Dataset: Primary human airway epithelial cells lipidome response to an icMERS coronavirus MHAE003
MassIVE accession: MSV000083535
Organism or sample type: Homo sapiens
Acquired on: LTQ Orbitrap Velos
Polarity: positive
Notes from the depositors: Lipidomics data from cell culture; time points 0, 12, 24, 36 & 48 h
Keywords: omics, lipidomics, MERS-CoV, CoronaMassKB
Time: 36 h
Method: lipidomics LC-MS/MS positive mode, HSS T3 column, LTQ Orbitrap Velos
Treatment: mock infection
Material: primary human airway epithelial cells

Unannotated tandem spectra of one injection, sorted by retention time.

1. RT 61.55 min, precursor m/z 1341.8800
mz,intensity
630.8859,94
746.6620,110
770.8046,82
773.8647,228
774.8126,990
775.9962,80
781.8876,103
789.7454,165
974.3201,102
1051.2657,232
1056.8307,102
1057.6990,66
1156.3347,88
1210.0945,99
1215.0042,110
1235.8203,79
1241.1541,78
1242.1685,194
1304.7527,86
1306.2715,112
1310.3579,177
1322.0431,999

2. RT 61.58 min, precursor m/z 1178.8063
mz,intensity
592.4255,57
611.3320,38
631.6736,45
656.8328,83
692.6643,180
793.7770,50
1015.9442,460
1016.9170,999
1017.9718,52
1143.1613,63

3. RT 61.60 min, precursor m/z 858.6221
mz,intensity
184.1243,30
195.1548,44
196.2035,526
246.1443,38
603.7488,62
673.7372,999
674.7180,39
696.8572,155
717.8323,138
746.8445,22
798.8478,29
799.8203,68
800.8832,93
823.5995,27
839.9795,69
840.9075,126

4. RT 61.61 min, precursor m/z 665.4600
mz,intensity
264.2681,61
282.2782,75
300.2899,83
309.2785,222
310.2817,74
311.2933,184
312.2960,59
323.3303,48
347.1750,105
352.3924,482
353.3960,98
356.3893,55
479.2691,47
496.2681,218
497.2740,444
552.3306,374
553.3348,999
608.3945,157
609.3963,934
646.7186,120
647.7284,84
665.4586,405

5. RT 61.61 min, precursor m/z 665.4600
mz,intensity
552.4897,60
553.4662,134
607.7050,50
608.5602,380
609.5154,999
610.2138,47
646.7591,161
647.7338,205

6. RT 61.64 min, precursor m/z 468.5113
mz,intensity
212.2290,999
244.2602,43
268.3377,344
272.8074,64
309.3178,43
310.3813,84
314.3385,20
338.4164,21
340.7506,22
356.3920,103
408.4503,33
433.4613,25
436.5085,31
449.6708,44

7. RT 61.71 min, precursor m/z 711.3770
mz,intensity
292.3091,43
319.3389,165
337.3307,999
340.0102,231
411.4136,30
437.4796,28
565.7092,28
577.6826,61
578.6847,43
580.8137,52
586.6827,85
587.7497,55
590.7090,90
591.7419,30
612.6433,90
613.7003,30
654.7063,29
655.5695,80
665.7589,60
692.7701,271
693.7599,279
694.4377,466

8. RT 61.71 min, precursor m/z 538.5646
mz,intensity
95.0853,45
97.1008,41
109.1010,42
149.0444,46
167.0555,26
183.1740,99
239.2362,999
267.2673,988
272.2941,44
281.0494,26
283.0451,30
299.0602,60
300.0613,30
300.3286,31
301.0571,80
322.9127,27
323.3298,48
417.0341,56
419.8512,46
478.8640,39
508.5453,99
520.5430,261

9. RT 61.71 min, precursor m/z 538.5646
mz,intensity
183.2347,24
239.2264,448
267.2736,532
268.3260,34
270.2646,23
282.2433,56
283.1554,25
298.2969,20
323.3543,48
478.2950,31
480.6841,83
492.6658,36
503.6136,299
505.0770,122
508.6747,85
519.6872,41
520.7921,999
521.5903,261

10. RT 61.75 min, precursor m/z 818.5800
mz,intensity
184.0817,303
185.0341,63
186.0101,25
631.6815,27
632.7264,45
633.7241,999
663.5828,63
799.9742,21
800.8715,148

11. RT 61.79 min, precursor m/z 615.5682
mz,intensity
250.3026,33
262.2886,40
264.2745,109
279.2885,267
287.3080,36
305.2918,122
319.3885,33
333.3402,74
347.3674,36
469.5650,58
470.7029,76
475.4821,39
540.7501,33
541.7336,48
557.7033,107
559.5143,79
568.8768,40
573.7194,40
579.7238,79
596.7552,472
597.7092,999
598.7441,76

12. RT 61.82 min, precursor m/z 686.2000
mz,intensity
149.0443,512
167.0547,203
221.0835,466
222.0837,140
223.0777,136
225.0422,435
227.0380,147
239.0939,324
285.0085,253
299.0605,249
341.0164,359
342.0170,202
343.0149,328
355.0688,503
356.0692,303
357.0661,545
359.0272,946
360.0276,589
361.0245,999
429.0871,237
430.0874,193
431.0850,469

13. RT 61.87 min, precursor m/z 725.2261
mz,intensity
361.4304,124
364.3381,361
390.4185,239
391.4213,200
424.8455,90
451.4744,98
577.7394,110
608.7672,248
626.7140,102
627.7549,149
666.7086,415
667.7429,119
668.7924,143
669.6261,678
679.6573,156
681.6714,885
682.7037,351
688.7963,104
689.8765,198
706.7631,999
707.7635,586
708.4009,109

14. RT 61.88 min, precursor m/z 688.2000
mz,intensity
149.0444,372
221.0837,229
223.0793,187
225.0425,269
227.0383,205
239.0943,203
241.0904,154
287.0056,190
301.0572,167
343.0142,389
355.0681,169
356.0691,202
357.0662,519
358.0668,231
359.0310,357
360.0278,362
361.0248,999
362.0248,415
363.0221,420
431.0855,261
432.0853,169
433.0835,249

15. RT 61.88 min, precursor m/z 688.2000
mz,intensity
223.0410,35
283.0989,42
341.0221,47
342.1098,78
343.0193,164
344.1021,73
345.0252,59
355.1020,59
356.0594,82
357.0902,192
358.1094,115
359.0944,88
429.1219,179
430.1366,288
431.1378,999
432.1366,706
433.1181,860
433.7945,38
448.1602,32
669.8315,38
670.9267,39
671.6459,32

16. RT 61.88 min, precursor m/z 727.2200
mz,intensity
266.3327,56
337.6909,65
363.3860,304
364.3115,999
365.2780,425
388.3612,186
390.3677,391
391.4633,91
586.7576,98
595.6902,75
596.8429,243
609.8075,63
627.5996,197
628.6504,278
668.6633,65
669.7240,67
670.7427,187
671.6832,50
683.5773,94
684.7054,44
708.6895,283
709.7076,352

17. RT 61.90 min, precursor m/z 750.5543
mz,intensity
120.9647,29
124.9994,24
146.9810,57
164.0078,49
184.0726,999
185.0760,235
186.0770,80
294.3129,41
361.2701,21
626.5815,366
707.5001,49

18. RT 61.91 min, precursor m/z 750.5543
mz,intensity
184.0645,342
185.0159,113
186.1458,25
361.4189,46
390.4087,76
412.4265,27
565.7595,21
609.7520,130
626.7249,999
627.8580,34
649.7839,40
652.8386,43
663.7130,64
692.9996,22
706.9918,45
707.6517,206
717.3557,20
731.9113,32
732.8357,116
733.7238,29

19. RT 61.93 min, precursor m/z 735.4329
mz,intensity
184.0338,548
185.0259,43
265.1589,22
322.0046,267
361.4023,340
378.7983,67
379.4305,999
393.2904,27
394.3937,33
395.3704,25
495.4376,26
591.6234,41
592.6418,65
593.6467,370
594.6195,97
615.7531,62
637.7651,93
677.7223,25
689.7025,22
716.7965,94
717.9470,207
718.5741,224

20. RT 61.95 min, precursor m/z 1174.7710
mz,intensity
1012.1338,45
1012.9341,999
1013.9335,135

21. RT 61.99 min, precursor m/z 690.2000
mz,intensity
149.0443,332
151.0411,356
167.0549,205
169.0509,178
221.0834,192
223.0797,257
225.0428,245
227.0384,382
287.0055,279
343.0141,319
344.0139,232
345.0121,301
357.0655,297
358.0659,227
359.0636,348
360.0314,202
361.0251,783
362.0249,749
363.0220,999
364.0239,320
365.0211,234
433.0829,196

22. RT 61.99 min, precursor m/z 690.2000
mz,intensity
343.1203,97
344.0259,94
345.0876,139
346.0903,44
357.1066,153
358.1209,102
359.0984,176
360.1617,55
361.2245,45
430.1740,56
431.1418,397
432.1443,549
433.1390,999
434.1115,398
435.1225,362
633.5226,892
634.5323,917
635.1371,39
657.5486,45
671.8289,126
672.7161,104
673.4804,69

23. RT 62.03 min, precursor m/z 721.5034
mz,intensity
184.0183,559
184.9652,37
365.3617,999
366.3826,419
393.4154,30
394.4251,25
537.6189,26
579.7375,63
580.6652,119
591.5558,154
592.6684,53
661.7393,41
663.8066,36
664.6979,26
665.6331,34
702.8267,149
703.7804,236
704.7319,47

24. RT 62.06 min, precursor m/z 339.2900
mz,intensity
81.0737,105
95.0755,160
97.1077,119
107.1190,42
109.0893,142
111.0886,82
121.0679,143
123.0568,53
125.0467,49
135.0677,174
139.1562,50
149.1006,147
151.1540,69
163.0841,107
165.1788,49
167.1817,45
177.1120,60
247.2207,407
265.2430,999
283.2603,71
321.3736,216
322.3101,53

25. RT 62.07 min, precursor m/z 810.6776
mz,intensity
106.9937,36
113.1177,42
113.9082,35
146.9813,453
184.0725,769
207.9969,100
258.8203,35
264.2683,151
291.1551,35
329.7469,39
339.2867,41
435.7224,37
575.8289,44
587.5947,46
605.5436,115
616.5707,43
626.5778,116
627.5869,999
639.5359,35
744.8945,35
750.5919,51
751.5790,498

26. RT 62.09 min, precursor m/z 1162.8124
mz,intensity
457.2602,76
521.5256,110
543.5187,85
546.6663,81
576.4595,77
640.9122,85
646.7733,93
656.7733,408
657.7991,233
658.8306,390
674.7828,111
675.8163,482
676.8600,712
744.7020,99
781.8252,104
820.9493,93
838.9512,193
893.1888,90
926.7705,80
938.8746,104
1000.9823,999
1002.0519,163

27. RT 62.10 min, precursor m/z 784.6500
mz,intensity
184.0115,150
293.3549,24
309.2269,39
365.3105,29
366.3940,21
390.3129,724
391.3072,999
392.3019,537
393.3592,233
394.3753,371
395.3615,226
418.3542,107
419.3386,143
420.3704,89
604.6577,56
622.8304,22
643.7062,327
724.6166,57
725.7048,82
765.8700,81
766.7465,557
767.5337,38

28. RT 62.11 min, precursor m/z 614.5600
mz,intensity
264.2948,129
266.3018,70
313.3656,87
314.3716,125
315.3853,73
339.3944,68
340.3507,147
341.3824,104
370.4564,87
371.4529,128
399.4878,229
400.4748,82
413.5088,38
483.6576,149
497.6674,46
567.8196,34
577.7452,36
579.7043,369
580.8346,50
595.7699,999
596.7296,626
597.6448,357

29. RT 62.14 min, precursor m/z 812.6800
mz,intensity
184.1293,822
184.7908,49
208.0318,140
459.4888,43
489.3850,33
605.8066,350
627.7845,118
629.6871,81
649.7823,46
657.8979,91
670.6855,34
671.8373,999
672.7427,46
689.6699,35
700.8035,67
707.7428,67
714.9279,233
725.5748,33
752.8572,81
753.7775,500
769.8705,100
794.7698,504

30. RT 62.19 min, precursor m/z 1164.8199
mz,intensity
310.7778,334
394.2582,265
450.8268,272
509.2056,375
554.5323,403
556.6068,361
562.4423,500
597.8781,342
604.5481,310
613.4845,371
661.8702,273
677.9243,335
678.8038,999
751.8331,259
758.6066,360
829.1561,604
897.8351,646
964.9110,357
996.1743,265
1025.3524,251
1147.0701,673
1147.6831,383

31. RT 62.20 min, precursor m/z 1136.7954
mz,intensity
264.3230,183
265.2511,97
309.9586,60
437.2806,67
618.9282,101
620.9359,63
630.7565,259
631.7148,596
632.8564,516
634.0259,92
634.7695,76
648.8658,161
649.8225,564
650.7888,999
651.7380,62
811.6923,107
812.9281,116
878.7880,67
973.9600,110
974.9552,393
1045.5626,60
1119.1643,193

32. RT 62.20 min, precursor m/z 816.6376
mz,intensity
184.0836,999
185.0694,148
631.6984,61
632.6863,574
654.9061,60
655.8481,234
799.8169,108

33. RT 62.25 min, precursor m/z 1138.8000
mz,intensity
353.4174,142
385.9185,105
505.6686,129
509.5187,223
551.1760,202
552.5934,568
603.9336,116
632.8434,235
635.0246,367
650.8375,235
651.7772,130
652.8172,325
656.8383,153
780.9128,141
794.9303,112
814.8796,272
977.1418,627
1095.9906,115
1103.2738,169
1107.0411,224
1120.9691,999
1122.2717,225

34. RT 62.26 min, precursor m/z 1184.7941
mz,intensity
1022.9001,999
1023.9767,198

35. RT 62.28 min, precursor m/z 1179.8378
mz,intensity
284.3420,371
463.4803,627
470.4211,425
594.4623,852
596.7477,590
804.4012,999
818.5764,468
838.8892,419
840.6613,450
844.8363,971
856.8040,632
920.1536,801
1017.9374,385
1032.9008,635
1042.2347,718
1057.9855,705
1079.1836,805
1107.2854,371
1121.2710,800
1122.1763,419
1163.1239,458
1164.6609,655

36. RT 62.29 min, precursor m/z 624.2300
mz,intensity
149.0444,351
167.0548,150
221.0836,999
225.0422,689
227.0213,35
239.0941,710
281.0501,176
295.1022,721
299.0607,377
313.1126,133
355.0690,87
359.0269,48
369.1206,333
605.6406,60
606.6550,22

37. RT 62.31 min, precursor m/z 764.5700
mz,intensity
184.0098,410
185.0406,117
255.2046,285
256.2174,215
266.2949,140
292.2922,268
320.3265,85
465.4183,87
467.4447,593
491.4353,999
575.5715,456
579.6171,576
640.7364,86
663.6758,94
664.6777,117
665.5873,146
706.7825,165
708.6727,79
729.4840,179
745.9554,247
746.7627,403
747.8567,233

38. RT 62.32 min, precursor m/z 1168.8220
mz,intensity
560.3563,153
582.4965,181
586.4999,154
659.0219,148
664.8141,311
682.1232,173
682.8232,625
804.8868,269
826.8782,200
842.8723,195
845.0549,199
852.6455,227
1006.9843,825
1008.1213,268
1013.0623,162
1087.8701,585
1088.5896,999
1111.0574,174
1137.2511,179
1145.1675,170
1151.1388,840
1152.1228,332

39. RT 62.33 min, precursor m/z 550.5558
mz,intensity
267.3016,49
284.3246,238
493.5475,261
494.5573,323
495.3889,126
514.6627,39
515.7099,39
522.7719,42
531.7455,127
532.7325,617
533.6462,999

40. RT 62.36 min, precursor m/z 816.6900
mz,intensity
184.1020,999
185.0948,117
631.6732,158
654.9507,23
798.9396,56

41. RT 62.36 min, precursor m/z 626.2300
mz,intensity
149.0443,684
150.0440,66
151.0409,148
167.0547,320
221.0834,999
222.0841,291
223.0798,401
225.0420,993
226.0419,273
227.0381,378
239.0938,649
240.0945,179
241.0908,266
281.0495,151
283.0475,125
295.1019,308
296.1028,119
297.0995,241
299.0602,326
300.0611,154
301.0580,202
371.1171,119

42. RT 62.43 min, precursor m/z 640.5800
mz,intensity
242.2536,40
256.2780,43
264.2962,118
296.3479,249
299.3611,42
339.3023,85
340.3340,137
341.3734,93
384.4338,26
478.6501,72
480.7023,44
492.6944,31
524.6457,219
538.6603,99
552.7685,26
584.5762,36
604.7876,60
605.6609,172
606.8235,26
621.7867,60
622.7874,999
623.6782,190

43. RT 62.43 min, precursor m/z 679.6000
mz,intensity
440.2080,30
441.2077,37
496.2843,20
497.2710,24
510.2826,56
511.2903,72
565.3475,36
566.3451,384
567.3487,999
622.4102,105
623.4116,617

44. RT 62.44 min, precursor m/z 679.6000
mz,intensity
566.3661,39
567.4232,122
621.9207,45
622.6064,198
623.5261,999
624.1838,41
661.0245,38
661.7440,74
662.7225,29

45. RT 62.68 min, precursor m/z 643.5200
mz,intensity
297.3299,183
298.3633,62
361.3274,57
387.3562,97
466.7199,46
468.4272,64
482.4826,51
483.5872,86
498.5968,119
512.6577,118
525.7767,55
526.6902,105
539.7181,47
540.6855,135
541.6118,44
554.7170,100
568.6401,50
585.7555,48
587.5800,88
624.7618,999
625.7233,501
626.7579,44

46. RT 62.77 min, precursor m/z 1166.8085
mz,intensity
281.2544,645
479.4977,555
510.3309,556
540.5375,359
561.4653,353
564.9530,539
569.6486,368
580.2880,332
592.4462,441
621.5404,330
786.3945,664
885.6565,715
909.0511,397
928.6617,695
1035.3040,586
1055.2413,561
1106.8473,364
1122.8082,359
1130.9227,342
1132.6741,469
1149.1201,999
1150.3251,527

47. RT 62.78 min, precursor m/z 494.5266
mz,intensity
125.0560,23
172.1464,28
228.2448,270
238.2681,24
256.2561,999
257.0414,25
270.3188,74
284.3501,416
340.4064,212
383.3181,23
396.4684,259
408.4885,52
409.4606,21
436.5211,35
438.5198,66
439.2811,344
458.5492,43
475.5347,155
476.5771,493
477.5770,82

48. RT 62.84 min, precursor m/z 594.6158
mz,intensity
267.2932,92
295.3246,159
310.3757,54
323.3679,84
338.3863,64
538.5545,46
576.7419,999
577.6875,231

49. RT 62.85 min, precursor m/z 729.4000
mz,intensity
309.3730,51
335.4070,24
339.4128,235
340.3868,82
342.0861,62
352.4269,180
353.4203,178
354.4039,43
364.3726,145
365.4158,98
389.6512,31
390.3362,999
391.4189,374
392.3802,86
393.4365,36
588.6263,29
612.8627,58
671.7151,24
672.7782,22
710.7684,226
711.7936,386
712.5520,120

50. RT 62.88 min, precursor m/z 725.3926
mz,intensity
333.3625,282
340.0093,256
351.3236,999
351.9296,41
707.2106,50
708.3752,484

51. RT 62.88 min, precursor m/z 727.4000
mz,intensity
250.2744,20
334.3690,248
339.9975,279
341.1094,150
342.0158,188
351.3386,999
352.3798,913
353.3770,459
364.4279,32
369.3957,21
670.7130,50
671.7032,33
708.6099,220
709.4681,647
710.4365,637

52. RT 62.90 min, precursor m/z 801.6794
mz,intensity
184.0901,999
185.0902,147
660.8087,27
661.7484,232
759.6733,25
784.1797,32
784.8452,255

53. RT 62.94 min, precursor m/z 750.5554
mz,intensity
95.0853,78
97.1011,37
107.0846,32
109.1010,36
120.9659,106
121.1007,43
123.1154,28
124.9992,51
164.0075,77
184.0726,999
185.0762,219
186.0768,102
371.0473,23
518.5527,23
626.5853,30

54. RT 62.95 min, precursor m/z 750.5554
mz,intensity
184.0647,778
185.1458,176
361.3824,77
371.1508,93
390.3069,320
412.4078,159
465.4584,89
493.4938,75
609.7113,171
626.6893,458
627.7160,87
663.4390,89
689.8033,77
690.6917,81
692.9128,75
693.6846,217
694.7098,234
706.7643,105
707.7102,999
731.7698,334
732.8480,500
733.7572,110

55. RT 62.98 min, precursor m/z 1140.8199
mz,intensity
407.2440,173
456.4578,206
508.3584,669
553.6553,148
557.1818,163
564.4254,538
584.4156,137
629.6055,155
765.4305,212
816.7209,372
859.9594,347
871.4550,211
884.7587,305
885.9681,273
894.9315,149
971.2865,149
994.0314,145
1029.2091,154
1054.0455,174
1062.0841,260
1123.1416,999
1123.8087,164

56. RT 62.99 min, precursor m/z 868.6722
mz,intensity
184.0418,999
184.7772,27
207.9545,35
661.8109,60
683.7255,466
756.9287,20
770.8977,40
781.8267,69
808.6714,46
809.7847,50
849.9487,38
850.9771,74

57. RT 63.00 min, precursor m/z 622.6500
mz,intensity
354.4247,48
604.7969,999
605.7308,120

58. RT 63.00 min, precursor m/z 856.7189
mz,intensity
146.9810,211
184.0727,321
184.8192,34
185.0740,53
198.1055,35
292.2984,49
321.9112,40
328.3208,69
332.2942,46
444.5384,35
468.6908,39
598.7955,31
669.4855,35
672.6243,106
673.6265,999
797.6160,75
797.7676,36

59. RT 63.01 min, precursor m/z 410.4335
mz,intensity
95.0667,46
123.1539,60
127.1664,36
155.0549,203
156.1816,33
165.1972,37
209.1919,31
217.0994,78
269.2013,36
281.3328,27
291.3275,41
309.2489,28
336.2734,46
338.3556,54
341.3617,33
350.4046,119
353.3190,35
367.6684,88
375.3752,66
376.3755,38
392.4444,999
393.4168,473

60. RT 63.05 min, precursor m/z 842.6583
mz,intensity
184.0829,999
185.0534,156
186.0540,20
657.7902,59
658.7272,837
659.4083,25
825.9844,69
